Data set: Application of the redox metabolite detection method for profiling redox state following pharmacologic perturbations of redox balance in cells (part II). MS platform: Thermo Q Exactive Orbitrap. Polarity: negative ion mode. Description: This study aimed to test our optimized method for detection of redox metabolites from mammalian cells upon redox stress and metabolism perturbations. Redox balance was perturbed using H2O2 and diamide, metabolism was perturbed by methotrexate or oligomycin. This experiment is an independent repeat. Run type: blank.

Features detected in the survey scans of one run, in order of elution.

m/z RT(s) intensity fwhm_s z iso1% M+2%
293.195 287 2.5e4 13 - - -
165.056 287 2.5e4 24 - - -
311.223 287 2.3e4 11 - - -
341.206 287 2.3e4 26 - - -
321.107 287 2.2e4 9 - - -
231.176 287 2.2e4 20 - - -
109.030 287 1.9e4 11 - - -
240.059 287 1.9e4 7 - - -
243.087 287 1.8e4 7 - - -
296.908 287 1.8e4 7 - - -
241.108 287 1.8e4 7 - - -
237.871 287 1.8e4 4 - - -
285.207 287 1.7e4 4 - - -
209.091 289 3.2e4 35 - - -
221.082 289 3.2e4 10 - - -
153.056 289 2.9e4 33 - - -
250.153 289 2.5e4 7 - - -
260.880 289 2.4e4 9 - - -
540.820 289 2.3e4 22 - - -
355.873 289 2.3e4 7 - - -
125.025 289 2.1e4 13 - - -
366.845 289 2.0e4 28 - - -
115.007 291 3.2e4 11 - - -
309.102 291 3.1e4 13 - - -
160.950 291 2.4e4 39 - - -
226.181 291 2.4e4 15 - - -
299.044 291 1.9e4 11 - - -
492.871 291 1.9e4 7 - - -
74.994 291 1.8e4 11 - - -
352.004 291 1.8e4 13 - - -
173.958 294 2.6e4 11 - - -
110.025 294 2.1e4 11 - - -
239.165 294 2.0e4 7 - - -
423.234 294 2.0e4 13 - - -
225.161 294 1.9e4 17 - - -
336.901 294 1.9e4 24 - - -
221.182 294 1.8e4 10 - - -
331.894 294 1.8e4 9 - - -
461.334 294 1.8e4 7 - - -
257.968 294 1.7e4 9 - - -
230.936 294 1.7e4 9 - - -
93.001 296 3.8e4 17 - - -
103.004 296 3.2e4 9 - - -
110.976 296 3.1e4 44 - - -
213.077 296 3.0e4 22 - - -
166.016 296 2.8e4 26 - - -
127.897 296 2.4e4 13 - - -
255.124 296 2.0e4 15 - - -
225.114 296 1.8e4 9 - - -
313.910 296 1.8e4 11 - - -
195.139 298 2.7e4 9 - - -
126.093 298 2.6e4 28 - - -
139.007 298 2.5e4 13 - - -
262.153 298 2.4e4 13 - - -
257.176 298 2.1e4 7 - - -
235.182 298 1.9e4 11 - - -
261.134 298 1.8e4 13 - - -
471.142 298 1.7e4 13 - - -
182.964 300 3.0e4 61 - - -
355.873 300 2.6e4 13 - - -
269.140 300 2.4e4 15 - - -
527.973 300 1.9e4 9 - - -
228.161 300 1.9e4 9 - - -
223.109 300 1.9e4 15 - - -
646.787 300 1.7e4 13 - - -
123.045 302 3.6e4 22 - - -
152.072 302 3.5e4 35 - - -
222.114 302 3.4e4 13 - - -
242.104 302 3.1e4 6 - - -
332.958 302 2.8e4 9 - - -
96.985 302 2.7e4 13 - - -
193.087 302 2.6e4 22 - - -
209.118 302 2.5e4 9 - - -
221.182 302 1.9e4 7 - - -
256.927 302 1.9e4 22 - - -
311.296 302 1.9e4 11 - - -
241.072 302 1.9e4 7 - - -
224.093 302 1.8e4 4 - - -
352.895 302 1.8e4 7 - - -
239.093 302 1.7e4 7 - - -
166.041 302 1.7e4 11 - - -
197.166 305 3.0e4 11 - - -
173.958 305 2.7e4 9 - - -
186.158 305 2.3e4 13 - - -
368.884 305 2.1e4 4 - - -
163.113 307 3.6e4 68 - - -
434.856 307 3.5e4 82 - - -
114.936 307 3.5e4 20 - - -
224.166 307 3.0e4 17 - - -
97.030 307 2.8e4 24 - - -
226.181 307 2.4e4 33 - - -
423.222 307 2.2e4 24 - - -
311.223 307 2.2e4 13 - - -
288.887 307 2.0e4 11 - - -
298.247 307 1.7e4 7 - - -
169.135 309 3.5e4 20 - - -
93.018 309 3.3e4 17 - - -
295.907 309 3.3e4 7 - - -
114.902 309 3.1e4 63 - - -
283.256 309 3.0e4 7 - - -
215.129 309 2.9e4 11 - - -
257.240 309 2.6e4 9 - - -
227.165 309 2.4e4 24 - - -
233.191 309 2.0e4 13 - - -
229.072 309 2.0e4 7 - - -
403.265 309 2.0e4 15 - - -
313.910 309 1.9e4 26 - - -
471.142 309 1.9e4 7 - - -
189.077 309 1.9e4 9 - - -
163.040 311 3.6e4 22 - - -
221.082 311 2.9e4 9 - - -
139.040 311 2.5e4 20 - - -
180.958 311 2.4e4 13 - - -
445.318 311 2.0e4 41 - - -
158.091 313 3.0e4 42 - - -
326.852 313 2.6e4 4 - - -
112.999 313 2.6e4 9 - - -
182.931 313 2.5e4 9 - - -
99.082 313 2.4e4 9 - - -
556.796 313 2.3e4 9 - - -
315.056 313 2.0e4 17 - - -
366.941 313 2.0e4 7 - - -
419.302 313 1.8e4 9 - - -
227.208 313 1.8e4 9 - - -
428.851 313 1.7e4 11 - - -
162.983 315 2.9e4 9 - - -
165.092 315 2.8e4 31 - - -
88.040 315 2.8e4 20 - - -
401.872 315 2.7e4 31 - - -
123.045 315 2.7e4 31 - - -
86.025 315 2.2e4 11 - - -
273.917 315 2.2e4 15 - - -
384.876 315 2.1e4 13 - - -
352.895 315 1.8e4 7 - - -
221.182 315 1.8e4 4 - - -
261.134 315 1.8e4 20 - - -
173.046 318 3.3e4 66 - - -
116.035 318 3.3e4 44 - - -
207.103 318 3.2e4 94 - - -
605.886 318 2.5e4 33 - - -
93.019 318 2.5e4 11 - - -
628.773 318 2.5e4 48 - - -
189.943 318 2.4e4 26 - - -
398.931 318 2.4e4 7 - - -
122.025 318 2.3e4 13 - - -
321.107 318 2.1e4 9 - - -
230.936 318 2.1e4 7 - - -
259.107 318 2.1e4 7 - - -
223.109 318 2.0e4 11 - - -
234.150 318 1.9e4 7 - - -
158.082 318 1.8e4 15 - - -
512.832 318 1.7e4 9 - - -
186.115 320 3.8e4 37 - - -
130.051 320 2.9e4 37 - - -
355.874 320 2.6e4 9 - - -
258.052 320 2.6e4 13 - - -
234.872 320 2.5e4 7 - - -
295.138 320 2.4e4 20 - - -
316.141 320 2.4e4 12 - - -
111.020 320 2.3e4 15 - - -
140.981 320 2.1e4 37 - - -
183.066 320 2.0e4 13 - - -
255.124 320 1.9e4 15 - - -
251.129 320 1.7e4 11 - - -
433.950 322 3.1e4 14 - - -
299.044 322 2.7e4 7 - - -
179.072 322 2.5e4 11 - - -
116.072 322 2.2e4 11 - - -
243.088 322 2.2e4 15 - - -
195.139 322 2.1e4 9 - - -
310.973 322 2.1e4 7 - - -
145.984 324 2.9e4 52 - - -
372.066 324 2.6e4 9 - - -
540.820 324 2.5e4 13 - - -
92.025 324 2.2e4 11 - - -
397.199 324 2.1e4 4 - - -
231.175 324 1.9e4 9 - - -
311.296 324 1.9e4 7 - - -
294.913 324 1.9e4 4 - - -
246.898 324 1.8e4 15 - - -
239.165 324 1.8e4 11 - - -
239.067 324 1.7e4 13 - - -
209.091 326 3.4e4 76 - - -
152.072 326 3.2e4 22 - - -
156.067 326 2.8e4 22 - - -
250.152 326 2.6e4 6 - - -
211.098 326 2.4e4 11 - - -
309.102 326 2.3e4 20 - - -
237.150 326 2.2e4 7 - - -
312.902 326 1.9e4 7 - - -
313.015 326 1.7e4 11 - - -
192.103 329 3.1e4 55 - - -
162.894 329 3.0e4 26 - - -
180.958 329 2.7e4 11 - - -
125.900 331 3.4e4 22 - - -
243.160 331 2.6e4 16 - - -
277.145 331 2.3e4 15 - - -
114.935 331 2.2e4 26 - - -
386.183 331 2.1e4 9 - - -
263.165 331 2.0e4 11 - - -
403.265 331 1.9e4 7 - - -
256.927 331 1.9e4 24 - - -
352.004 331 1.8e4 15 - - -
221.182 331 1.8e4 7 - - -
158.073 331 1.7e4 11 - - -
445.318 331 1.7e4 11 - - -
94.993 333 3.4e4 68 - - -
166.041 333 3.0e4 31 - - -
244.985 333 2.9e4 13 - - -
199.061 333 2.8e4 22 - - -
96.985 333 2.7e4 20 - - -
110.025 333 2.5e4 17 - - -
229.072 333 2.1e4 9 - - -
223.109 333 2.0e4 25 - - -
154.015 333 1.8e4 13 - - -
366.941 335 2.8e4 7 - - -
238.870 335 2.7e4 32 - - -
540.820 335 2.6e4 11 - - -
605.886 335 2.3e4 33 - - -
179.035 335 2.3e4 39 - - -
269.212 335 2.3e4 13 - - -
257.240 335 2.3e4 5 - - -
233.191 335 2.1e4 11 - - -
269.140 335 2.1e4 15 - - -
297.280 335 1.9e4 4 - - -
223.171 335 1.9e4 9 - - -
336.901 335 1.8e4 15 - - -
668.766 335 1.7e4 4 - - -
103.004 337 3.4e4 15 - - -
156.140 337 2.5e4 26 - - -
248.080 337 2.3e4 8 - - -
296.908 337 1.8e4 4 - - -
251.129 337 1.8e4 15 - - -
321.107 337 1.7e4 4 - - -
211.145 339 3.8e4 59 - - -
159.030 339 3.0e4 13 - - -
173.958 339 2.9e4 35 - - -
134.895 339 2.9e4 20 - - -
82.049 339 2.6e4 37 - - -
222.077 339 2.5e4 9 - - -
160.950 339 2.5e4 13 - - -
313.239 339 2.3e4 7 - - -
116.072 339 2.3e4 13 - - -
534.815 339 2.2e4 4 - - -
237.150 339 2.1e4 9 - - -
254.076 339 1.9e4 11 - - -
228.926 339 1.9e4 4 - - -
177.056 339 1.9e4 17 - - -
283.256 341 1.8e4 9 - - -
114.020 342 3.9e4 42 - - -
197.082 342 3.5e4 153 - - -
232.925 342 2.6e4 15 - - -
408.855 342 2.2e4 4 - - -
163.040 344 3.5e4 20 - - -
235.155 344 2.4e4 7 - - -
234.150 344 2.3e4 20 - - -
193.051 344 2.3e4 9 - - -
226.109 344 2.2e4 17 - - -
100.040 344 2.1e4 11 - - -
432.817 344 2.1e4 7 - - -
313.015 344 2.0e4 7 - - -
291.895 344 2.0e4 21 - - -
228.161 344 1.9e4 7 - - -
261.134 344 1.7e4 11 - - -
166.016 346 3.6e4 17 - - -
105.960 346 3.5e4 28 - - -
445.318 346 2.5e4 9 - - -
409.167 346 2.4e4 7 - - -
522.323 346 2.4e4 33 - - -
229.072 346 2.3e4 13 - - -
246.898 346 2.3e4 7 - - -
293.195 346 2.2e4 11 - - -
153.056 346 2.0e4 13 - - -
255.124 346 2.0e4 9 - - -
257.140 346 1.9e4 9 - - -
239.871 346 1.8e4 9 - - -
286.922 346 1.7e4 9 - - -
286.891 346 1.7e4 9 - - -
240.144 348 2.9e4 10 - - -
182.931 348 2.9e4 9 - - -
227.166 348 2.5e4 6 - - -
211.098 348 2.2e4 31 - - -
297.280 348 2.1e4 9 - - -
175.061 348 1.9e4 11 - - -
312.902 348 1.9e4 13 - - -
257.240 348 1.9e4 7 - - -
241.072 348 1.7e4 7 - - -
368.885 349 1.8e4 22 - - -
352.895 350 2.7e4 11 - - -
221.182 350 1.8e4 17 - - -
402.873 350 1.7e4 4 - - -
111.009 353 3.3e4 13 - - -
824.729 353 2.7e4 17 - - -
96.009 353 2.4e4 11 - - -
381.028 353 2.2e4 13 - - -
384.876 353 2.2e4 26 - - -
527.973 353 2.2e4 28 - - -
237.150 353 1.9e4 11 - - -
93.001 355 3.1e4 13 - - -
499.921 355 2.8e4 9 - - -
444.199 355 2.5e4 19 - - -
134.973 355 2.4e4 11 - - -
96.985 355 2.3e4 13 - - -
122.025 355 2.2e4 9 - - -
179.072 355 2.2e4 9 - - -
652.791 355 2.1e4 7 - - -
278.176 355 2.1e4 17 - - -
349.876 355 2.1e4 10 - - -
336.900 355 2.0e4 9 - - -
428.851 355 1.8e4 6 - - -
273.917 356 2.6e4 21 - - -
379.882 356 2.3e4 11 - - -
72.993 357 3.5e4 42 - - -
182.964 357 3.1e4 44 - - -
332.958 357 3.0e4 76 - - -
222.114 357 2.9e4 25 - - -
313.910 357 2.8e4 13 - - -
409.167 357 2.7e4 9 - - -
269.140 357 2.4e4 7 - - -
395.152 357 2.2e4 9 - - -
239.067 357 1.9e4 13 - - -
215.093 359 3.0e4 20 - - -
109.041 359 2.9e4 31 - - -
227.093 359 2.8e4 10 - - -
149.025 359 2.6e4 11 - - -
182.931 359 2.4e4 9 - - -
230.936 359 2.4e4 7 - - -
254.076 359 2.3e4 11 - - -
266.151 359 2.2e4 17 - - -
315.056 359 2.2e4 13 - - -
403.265 359 1.9e4 7 - - -
347.979 359 1.8e4 13 - - -
239.871 359 1.7e4 9 - - -
429.034 360 2.5e4 61 - - -
490.302 361 2.2e4 9 - - -
309.102 361 2.1e4 22 - - -
139.077 363 3.7e4 83 - - -
213.150 363 3.6e4 87 - - -
72.970 363 2.9e4 13 - - -
88.040 363 2.3e4 13 - - -
97.030 363 2.3e4 11 - - -
246.898 363 1.9e4 31 - - -
645.880 363 1.8e4 11 - - -
115.007 363 1.7e4 9 - - -
132.868 366 3.5e4 15 - - -
132.030 366 3.3e4 87 - - -
169.135 366 3.2e4 48 - - -
296.908 366 2.5e4 9 - - -
197.166 366 2.3e4 13 - - -
368.884 366 2.2e4 7 - - -
164.035 366 2.2e4 9 - - -
153.042 366 2.1e4 17 - - -
353.201 366 2.1e4 7 - - -
291.896 366 2.0e4 7 - - -
640.780 366 1.9e4 17 - - -
247.170 368 3.1e4 22 - - -
118.927 368 3.1e4 20 - - -
214.189 368 3.1e4 17 - - -
105.989 368 2.6e4 17 - - -
262.145 368 2.4e4 17 - - -
362.892 368 2.4e4 9 - - -
283.256 368 2.2e4 7 - - -
262.153 368 2.2e4 15 - - -
668.767 368 2.1e4 9 - - -
183.066 368 2.1e4 11 - - -
133.945 368 2.0e4 9 - - -
258.052 368 2.0e4 15 - - -
364.859 368 2.0e4 4 - - -
269.212 368 1.9e4 17 - - -
484.851 368 1.9e4 4 - - -
112.999 368 1.8e4 11 - - -
234.872 370 3.5e4 43 - - -
125.900 370 3.1e4 17 - - -
103.004 370 3.0e4 39 - - -
166.041 370 2.7e4 15 - - -
179.072 370 2.7e4 11 - - -
462.994 370 2.4e4 9 - - -
82.049 370 2.3e4 13 - - -
215.056 370 2.1e4 26 - - -
490.874 370 2.1e4 13 - - -
403.265 370 1.9e4 11 - - -
255.124 370 1.8e4 4 - - -
268.119 370 1.7e4 13 - - -
215.129 372 3.9e4 46 - - -
366.941 372 2.4e4 15 - - -
199.061 372 2.2e4 15 - - -
232.925 372 2.2e4 7 - - -
445.318 372 2.1e4 11 - - -
313.015 372 1.9e4 20 - - -
243.087 372 1.8e4 9 - - -
421.020 372 1.8e4 9 - - -
236.871 372 1.8e4 11 - - -
272.922 374 3.7e4 9 - - -
156.067 374 3.4e4 37 - - -
85.004 374 2.8e4 22 - - -
227.165 374 2.5e4 11 - - -
114.936 374 2.5e4 11 - - -
227.093 374 2.3e4 11 - - -
286.891 374 2.1e4 11 - - -
154.015 374 2.1e4 11 - - -
